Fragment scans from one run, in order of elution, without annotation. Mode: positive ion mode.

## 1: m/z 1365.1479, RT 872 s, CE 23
202.0888 (999), 307.1038 (604), 314.8191 (679), 395.4828 (679), 988.7573 (604)

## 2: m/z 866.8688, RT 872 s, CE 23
102.1278 (999), 120.0210 (246), 166.8344 (262), 351.2991 (225), 685.8173 (291)

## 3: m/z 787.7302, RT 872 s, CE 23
169.0554 (22), 184.0734 (81), 318.9449 (22), 419.3866 (211), 438.3006 (21), 513.1255 (22), 603.5365 (19), 635.9139 (21), 691.1079 (23), 787.7311 (999)

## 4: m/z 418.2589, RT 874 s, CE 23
50.5982 (762), 53.1733 (772), 54.7649 (828), 60.2820 (869), 61.5629 (841), 66.2860 (803), 66.8669 (846), 103.3739 (999), 143.9277 (869), 165.0217 (792)

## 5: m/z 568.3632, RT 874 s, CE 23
89.8983 (358), 95.1310 (303), 179.9560 (338), 202.0655 (557), 271.9167 (349), 368.0233 (339), 483.2713 (999)

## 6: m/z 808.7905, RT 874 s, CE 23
95.0459 (561), 99.9838 (583), 118.0797 (581), 119.9996 (612), 202.0888 (999), 329.3091 (612), 363.0867 (568), 630.1665 (643), 664.4766 (678), 743.3953 (652)

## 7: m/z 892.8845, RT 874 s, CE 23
102.1276 (999), 137.9331 (175), 145.0616 (169), 255.7216 (186), 323.8041 (200), 597.4881 (215)

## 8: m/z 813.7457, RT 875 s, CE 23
92.0210 (25), 94.9016 (29), 184.0733 (59), 188.0040 (24), 432.8249 (25), 445.4009 (183), 479.8157 (25), 633.8275 (30), 799.5867 (24), 813.7455 (999)

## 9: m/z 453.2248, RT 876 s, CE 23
51.0565 (30), 71.0855 (45), 81.0698 (60), 83.0853 (35), 95.0854 (65), 99.0804 (31), 127.1116 (47), 221.1145 (33), 356.7981 (33), 453.2242 (999)

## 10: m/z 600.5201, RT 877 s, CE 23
166.7948 (732), 327.3749 (831), 351.1853 (795), 415.2507 (999), 482.8530 (857), 486.0361 (825)

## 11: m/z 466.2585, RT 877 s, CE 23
94.0233 (914), 101.9913 (971), 301.0850 (999), 313.3388 (863)

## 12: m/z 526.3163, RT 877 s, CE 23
107.9666 (353), 188.2078 (357), 202.0657 (739), 252.1663 (341), 327.2010 (672), 388.3779 (351), 405.3654 (334), 441.2245 (999)

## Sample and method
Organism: Homo sapiens
MS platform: Thermo Orbitrap Exploris 240
Study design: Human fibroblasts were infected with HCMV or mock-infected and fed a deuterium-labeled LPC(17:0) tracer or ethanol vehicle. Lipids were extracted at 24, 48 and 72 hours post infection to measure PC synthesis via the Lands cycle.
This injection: time: 24 hours post infection; strain: HFF-hTERT fibroblasts; treatment: HCMV infection (TB40/E-GFP); material: cultured fibroblast cells; sample source: Primary human fibroblast cells (HFF)
Dataset: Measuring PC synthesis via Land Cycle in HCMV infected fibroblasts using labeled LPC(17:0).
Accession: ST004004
